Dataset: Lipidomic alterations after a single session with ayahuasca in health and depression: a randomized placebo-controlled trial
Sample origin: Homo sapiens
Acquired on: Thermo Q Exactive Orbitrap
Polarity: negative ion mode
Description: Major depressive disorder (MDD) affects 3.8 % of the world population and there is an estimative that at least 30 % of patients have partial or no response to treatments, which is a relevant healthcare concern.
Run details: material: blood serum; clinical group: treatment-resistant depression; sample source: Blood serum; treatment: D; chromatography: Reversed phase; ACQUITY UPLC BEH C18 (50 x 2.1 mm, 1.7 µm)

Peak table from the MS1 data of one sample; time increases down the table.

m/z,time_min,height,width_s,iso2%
219.9990,3.37,1.3e5,18,-
396.9822,3.37,1.3e5,27,-
140.9719,3.37,1.2e5,11,-
230.9345,3.37,9.4e4,74,-
412.8951,3.38,1.9e5,39,-
176.9809,3.38,1.6e5,31,-
224.9928,3.38,1.6e5,15,-
392.8927,3.38,1.2e5,18,-
168.0302,3.38,7.3e4,14,-
467.3128,3.39,2.4e5,7,-
336.8936,3.39,1.7e5,58,-
302.9989,3.39,1.5e5,43,-
221.9993,3.39,1.4e5,22,-
472.9169,3.39,7.8e4,51,-
354.9256,3.39,7.5e4,9,-
371.1703,3.39,7.5e4,37,-
365.0314,3.40,2.6e5,13,-
209.9341,3.40,2.5e5,187,-
517.0036,3.40,2.2e5,16,-
477.9861,3.40,9.8e4,21,-
327.1806,3.40,8.7e4,99,-
478.9837,3.40,7.4e4,28,-
213.1134,3.40,7.0e4,70,-
493.3383,3.40,6.9e4,14,-
343.0369,3.41,3.4e5,15,-
216.9183,3.41,2.0e5,23,-
336.9516,3.41,1.8e5,17,-
157.0355,3.41,1.5e5,18,-
501.0262,3.41,9.2e4,11,-
279.0393,3.41,9.0e4,8,-
550.8399,3.41,8.8e4,29,-
415.2336,3.41,7.0e4,31,-
394.9812,3.43,4.2e5,17,-
255.9486,3.43,4.2e5,25,-
441.0176,3.43,3.8e5,16,-
400.9981,3.43,2.9e5,15,-
174.9924,3.43,2.9e5,38,-
378.9850,3.43,1.7e5,14,-
276.9312,3.43,1.1e5,30,-
194.9817,3.43,1.0e5,31,-
189.9795,3.43,1.0e5,39,-
315.9160,3.43,9.9e4,34,-
299.1499,3.43,9.1e4,28,-
279.9182,3.43,8.5e4,10,-
249.1496,3.43,8.3e4,20,-
114.9362,3.43,7.1e4,7,-
418.9543,3.43,6.8e4,15,-
216.9942,3.44,4.4e5,34,-
287.9114,3.44,3.8e5,152,-
318.9950,3.44,3.8e5,18,-
379.0036,3.44,3.3e5,14,-
476.9843,3.44,2.7e5,22,-
344.9988,3.44,2.2e5,21,-
532.9811,3.44,2.1e5,23,-
442.8664,3.44,1.9e5,105,-
216.9889,3.44,1.8e5,31,-
476.2778,3.44,1.7e5,7,-
614.9842,3.44,1.5e5,32,-
222.9764,3.44,1.4e5,17,-
216.9854,3.44,9.7e4,17,-
159.0148,3.44,9.6e4,12,-
272.9229,3.44,9.0e4,19,-
412.9373,3.44,8.1e4,17,-
184.0102,3.44,7.3e4,11,-
343.1759,3.44,7.2e4,7,-
390.9137,3.45,2.4e5,50,-
217.0869,3.45,2.1e5,17,-
434.9318,3.45,1.5e5,21,-
444.8638,3.45,1.1e5,41,-
345.0345,3.45,1.1e5,13,-
402.9958,3.45,9.6e4,8,-
450.8805,3.45,8.4e4,16,-
136.9358,3.45,7.8e4,9,-
157.0506,3.45,7.4e4,9,-
346.8785,3.46,4.3e5,164,-
189.0073,3.46,1.3e5,30,-
490.8731,3.46,1.1e5,65,-
316.9127,3.46,9.6e4,6,-
492.9619,3.46,8.8e4,15,-
220.0107,3.46,7.8e4,13,-
217.0117,3.48,3.3e5,65,-
330.8926,3.48,2.7e5,63,-
523.0204,3.48,1.0e5,12,-
425.0401,3.48,9.3e4,16,-
537.3465,3.48,8.4e4,23,-
268.9014,3.49,2.8e5,154,-
217.0171,3.49,1.7e5,123,-
547.8626,3.49,1.1e5,68,-
206.9804,3.49,8.2e4,35,-
169.0169,3.49,7.4e4,16,-
218.0430,3.49,7.1e4,12,-
141.0115,3.50,2.5e5,18,-
269.0130,3.50,2.1e5,13,-
217.0902,3.50,1.8e5,11,-
428.9149,3.50,1.3e5,26,-
416.9741,3.50,8.8e4,20,-
238.9958,3.50,8.1e4,20,-
149.0094,3.50,8.0e4,22,-
264.9461,3.51,1.9e5,58,-
116.9285,3.51,7.1e4,18,-
300.9119,3.51,7.0e4,4,-
146.9596,3.52,1.1e5,9,-
309.0318,3.52,9.0e4,20,-
334.8965,3.54,3.0e5,129,-
408.8697,3.54,1.8e5,15,-
178.9782,3.54,1.0e5,15,-
216.9858,3.54,9.3e4,10,-
271.9256,3.54,7.8e4,37,-
235.9206,3.54,7.0e4,12,-
203.9908,3.55,1.8e5,47,-
188.0104,3.55,1.3e5,20,-
543.2845,3.55,1.0e5,8,-
140.9732,3.55,1.0e5,7,-
274.9621,3.55,8.3e4,50,-
352.9485,3.55,8.0e4,9,-
161.0455,3.55,7.4e4,100,-
361.2596,3.55,7.1e4,6,-
125.8999,3.56,1.2e5,40,-
188.9718,3.56,1.0e5,34,-
172.9501,3.56,7.1e4,65,-
469.8852,3.57,3.2e5,96,-
314.9156,3.57,2.8e5,30,-
433.9550,3.57,1.5e5,65,-
211.9313,3.57,9.5e4,88,-
217.0209,3.57,9.4e4,20,-
418.9129,3.57,8.3e4,108,-
319.9959,3.57,8.2e4,17,-
236.9530,3.58,1.9e5,48,-
146.9717,3.58,1.2e5,15,-
414.8725,3.58,9.5e4,75,-
122.0247,3.58,7.2e4,14,-
305.2486,3.61,3.6e5,6,-
146.9597,3.61,1.2e5,4,-
318.0366,3.61,8.9e4,38,-
168.0302,3.61,7.4e4,26,-
387.2022,3.61,7.3e4,18,-
353.9288,3.61,7.1e4,7,-
431.8348,3.62,7.0e4,7,-
366.8858,3.65,3.7e5,125,-
470.8849,3.65,9.5e4,51,-
231.0872,3.65,7.7e4,8,-
376.9435,3.65,6.9e4,9,-
146.9597,3.66,1.1e5,4,-
303.1815,3.66,8.4e4,8,-
149.0607,3.66,7.2e4,35,-
295.9201,3.68,2.3e5,144,-
216.9156,3.68,1.4e5,14,-
116.0798,3.68,7.8e4,27,-
406.9359,3.70,9.2e4,56,-
141.0611,3.71,1.3e5,54,-
171.0663,3.71,7.4e4,32,-
146.9597,3.72,1.2e5,4,-
258.9160,3.72,6.8e4,7,-
146.9719,3.73,1.2e5,5,-
286.9508,3.73,8.4e4,20,-
254.9067,3.73,8.1e4,51,-
209.0043,3.73,7.2e4,12,-
235.9208,3.73,7.1e4,11,-
140.9720,3.74,1.2e5,43,-
245.1032,3.74,7.4e4,9,-
141.0113,3.76,2.7e5,21,-
328.9588,3.77,3.0e5,209,-
543.2982,3.77,2.5e5,7,-
146.9710,3.78,1.3e5,15,-
301.1658,3.78,8.8e4,10,-
118.0411,3.78,7.6e4,41,-
299.1497,3.78,7.5e4,13,-
339.2901,3.78,7.2e4,26,-
385.9704,3.79,1.9e5,103,-
329.1605,3.79,9.2e4,16,-
572.8048,3.81,9.1e4,30,-
348.8754,3.82,2.1e5,125,-
367.8855,3.83,9.0e4,52,-
357.1918,3.84,8.0e4,4,-
141.0120,3.85,2.4e5,21,-
125.9002,3.85,1.1e5,36,-
146.9598,3.87,1.3e5,18,-
145.0869,3.87,8.6e4,18,-
149.0607,3.87,8.3e4,24,-
229.0445,3.87,7.8e4,38,-
217.0902,3.88,1.2e5,29,-
365.8885,3.89,1.6e5,88,-
435.8610,3.89,1.1e5,31,-
451.8750,3.90,1.3e5,37,-
419.2393,3.90,1.1e5,9,-
397.2443,3.90,9.2e4,7,-
141.0114,3.92,2.5e5,12,-
495.2251,3.92,1.1e5,8,-
571.2113,3.92,8.2e4,6,-
216.9175,3.93,1.3e5,43,-
429.1978,3.93,1.0e5,7,-
142.9097,3.93,8.7e4,117,-
376.8912,3.93,7.9e4,26,-
323.2205,3.93,7.2e4,7,-
353.9292,3.93,6.9e4,15,-
279.9179,3.94,1.1e5,6,-
654.8080,3.94,7.0e4,12,-
357.9746,3.94,6.9e4,7,-
413.2218,3.95,4.2e5,7,-
127.9965,3.95,7.3e4,26,-
253.1444,3.95,7.3e4,14,-
436.8583,3.95,6.9e4,7,-
122.0248,3.96,8.5e4,28,-
343.1760,3.96,8.4e4,12,-
175.0975,3.96,8.3e4,31,-
165.0192,3.96,7.4e4,10,-
452.8735,3.98,7.6e4,38,-
235.9209,3.98,7.6e4,22,-
352.9486,3.99,1.1e5,35,-
142.0121,3.99,8.4e4,32,-
188.9719,3.99,7.4e4,12,-
217.1080,4.00,9.1e4,42,-
213.1135,4.00,7.8e4,14,-
412.8738,4.01,1.4e5,73,-
173.1043,4.01,7.0e4,30,-
389.1818,4.01,6.9e4,5,-
491.2451,4.02,6.9e4,9,-
146.9183,4.04,7.2e4,81,-
141.0112,4.05,2.4e5,9,-
256.9193,4.05,1.5e5,92,-
301.1656,4.05,7.3e4,13,-
376.8913,4.06,7.3e4,58,-
300.9120,4.06,7.2e4,34,-
169.0170,4.09,6.9e4,9,-
157.0505,4.09,6.9e4,32,-
550.8396,4.10,7.8e4,51,-
290.1692,4.10,7.4e4,10,-
146.9719,4.11,1.5e5,76,-
316.9248,4.11,8.8e4,22,-
367.8857,4.11,7.1e4,9,-
216.9889,4.12,1.3e5,13,-
237.9503,4.12,1.1e5,146,-
189.9796,4.12,7.8e4,8,-
294.9426,4.12,7.1e4,15,-
494.8279,4.13,7.1e4,27,-
507.3540,4.15,7.0e4,16,-
357.9747,4.15,6.9e4,16,-
141.0113,4.16,2.5e5,11,-
493.3385,4.16,8.2e4,31,-
190.8945,4.20,1.9e5,126,-
168.0302,4.20,8.1e4,31,-
229.1443,4.20,7.2e4,33,-
146.9598,4.22,1.3e5,12,-
129.0194,4.22,9.1e4,54,-
406.2884,4.23,8.4e4,15,-
222.9764,4.25,8.0e4,24,-
194.9399,4.26,8.5e4,53,-
285.2072,4.26,6.9e4,13,-
224.0233,4.27,8.9e4,4,-
283.1915,4.27,8.2e4,24,-
286.9508,4.27,7.7e4,43,-
183.0046,4.27,6.9e4,34,-
141.0114,4.28,2.5e5,10,-
259.1189,4.28,9.7e4,29,-
140.9735,4.29,1.0e5,10,-
217.0206,4.29,7.7e4,9,-
141.0261,4.29,7.5e4,18,-
157.9941,4.29,7.0e4,29,-
332.8837,4.31,8.2e4,63,-
145.0869,4.32,8.4e4,74,-
116.0798,4.32,7.2e4,19,-
189.9795,4.33,7.4e4,22,-
290.9057,4.34,1.2e5,9,-
171.0663,4.34,8.8e4,43,-
278.0006,4.36,2.9e5,209,-
331.2643,4.36,1.9e5,7,-
319.0337,4.36,7.0e4,28,-
243.1964,4.36,6.9e4,5,-
300.0807,4.37,1.0e5,37,-
415.2336,4.37,7.3e4,24,-
439.2373,4.38,1.6e5,7,-
490.2497,4.38,9.5e4,12,-
445.2558,4.38,7.3e4,3,-
307.9931,4.39,2.7e5,61,-
141.0111,4.39,2.7e5,15,-
118.0411,4.39,8.9e4,69,-
169.0169,4.39,7.7e4,15,-
371.1705,4.39,7.1e4,31,-
452.2780,4.40,1.8e5,6,-
494.8281,4.40,8.9e4,4,-
229.1077,4.40,7.6e4,15,-
361.1867,4.42,7.7e4,12,-
293.9453,4.42,7.0e4,11,-
378.9849,4.42,6.9e4,15,-
403.1968,4.43,7.2e4,21,-
216.9858,4.47,6.9e4,4,-
194.9399,4.48,6.9e4,34,-
175.0975,4.49,8.5e4,17,-
381.0325,4.50,7.2e4,18,-
147.9702,4.50,7.0e4,4,-
303.1449,4.53,7.5e4,19,-
197.1183,4.53,7.4e4,20,-
140.9863,4.55,8.4e4,46,-
301.1294,4.55,8.0e4,7,-
197.9631,4.56,1.7e5,79,-
225.1133,4.56,9.5e4,86,-
221.9993,4.56,9.3e4,65,-
494.8279,4.56,8.7e4,8,-
142.0121,4.56,8.0e4,59,-
172.1060,4.56,7.6e4,14,-
255.1237,4.56,7.2e4,19,-
298.2467,4.56,7.0e4,15,-
140.9734,4.58,1.2e5,5,-
243.1601,4.58,8.6e4,50,-
157.0356,4.58,8.5e4,4,-
410.1621,4.58,7.5e4,6,-
251.1483,4.58,7.3e4,19,-
414.8731,4.58,7.3e4,16,-
548.2579,4.59,8.7e4,25,-
173.0454,4.59,7.4e4,35,-
131.0614,4.59,7.1e4,21,-
818.5834,4.60,8.1e4,13,-
331.1762,4.60,7.8e4,10,-
249.1496,4.60,7.2e4,27,-
413.2910,4.62,1.1e5,9,-
301.1655,4.62,7.7e4,52,-
470.8850,4.62,7.5e4,7,-
428.9149,4.62,7.4e4,18,-
343.1759,4.64,8.6e4,13,-
508.8126,4.64,8.1e4,43,-
345.1554,4.65,8.8e4,35,-
230.0280,4.65,7.5e4,40,-
146.9598,4.66,1.3e5,27,-
478.2936,4.66,1.1e5,7,-
396.1460,4.66,9.2e4,10,-
624.2360,4.66,8.1e4,13,-
147.0134,4.66,7.7e4,77,-
294.1791,4.66,7.2e4,15,-
375.2751,4.69,1.3e5,8,-
415.2336,4.69,8.0e4,21,-
461.2394,4.69,7.0e4,6,-
564.3438,4.70,1.6e5,5,-
123.0564,4.70,8.7e4,26,-
116.0798,4.70,7.2e4,15,-
127.0764,4.71,8.3e4,36,-
520.2815,4.72,7.7e4,15,-
149.0095,4.72,7.6e4,6,-
496.3127,4.74,8.3e4,13,-
327.2540,4.75,6.9e4,54,-
307.2642,4.76,2.3e5,5,-
842.5916,4.76,7.3e4,5,-
465.2728,4.79,9.0e4,7,-
300.0809,4.80,8.5e4,60,-
331.1760,4.80,7.0e4,8,-
286.9507,4.80,6.9e4,29,-
290.9058,4.81,8.4e4,19,-
157.0505,4.81,8.3e4,45,-
406.9363,4.82,1.1e5,5,-
148.9700,4.83,2.9e5,278,-
141.0611,4.83,1.3e5,93,-
526.3146,4.83,9.4e4,9,-
168.0302,4.83,8.3e4,56,-
259.1552,4.83,7.8e4,13,-
313.2386,4.83,7.6e4,7,-
396.8763,4.83,6.9e4,17,-
217.0874,4.85,1.4e5,45,-
224.0232,4.85,9.2e4,83,-
291.0076,4.85,7.0e4,21,-
494.3402,4.87,8.3e4,7,-
451.8748,4.87,7.9e4,11,-
140.9723,4.88,1.4e5,60,-
547.3115,4.88,8.5e4,21,-
251.1483,4.88,7.1e4,14,-
141.0112,4.90,2.7e5,26,-
389.0762,4.90,7.9e4,35,-
415.2337,4.90,7.0e4,10,-
254.9066,4.90,7.0e4,34,-
626.3463,4.91,1.2e5,7,-
657.3820,4.91,1.2e5,4,-
344.9987,4.91,9.0e4,4,-
146.9720,4.93,1.4e5,32,-
217.0902,4.95,1.1e5,5,-
141.0627,4.95,1.1e5,5,-
149.0607,4.95,1.0e5,43,-
431.2285,4.95,7.8e4,38,-
161.0455,4.96,7.1e4,12,-
167.0713,4.96,6.8e4,27,-
624.2358,4.97,8.7e4,21,-
213.1135,4.97,8.0e4,28,-
255.1238,4.97,7.1e4,7,-
141.0112,4.98,2.8e5,15,-
146.9598,4.98,1.4e5,10,-
541.3232,4.98,8.4e4,23,-
256.9580,4.98,7.1e4,43,-
221.0664,4.99,9.4e4,8,-
375.2024,4.99,7.8e4,17,-
343.1762,4.99,7.7e4,24,-
548.2582,5.01,1.1e5,44,-
131.0614,5.01,8.5e4,16,-
457.9983,5.02,8.6e4,22,-
189.9794,5.03,7.9e4,10,-
139.0070,5.06,7.2e4,16,-
118.9183,5.07,7.0e4,5,-
280.2363,5.08,1.2e5,77,-
435.8608,5.08,8.0e4,6,-
403.1971,5.08,7.7e4,14,-
552.3304,5.09,1.7e5,9,-
290.9059,5.09,8.1e4,20,-
146.9597,5.11,1.3e5,16,-
127.9965,5.11,7.4e4,7,-
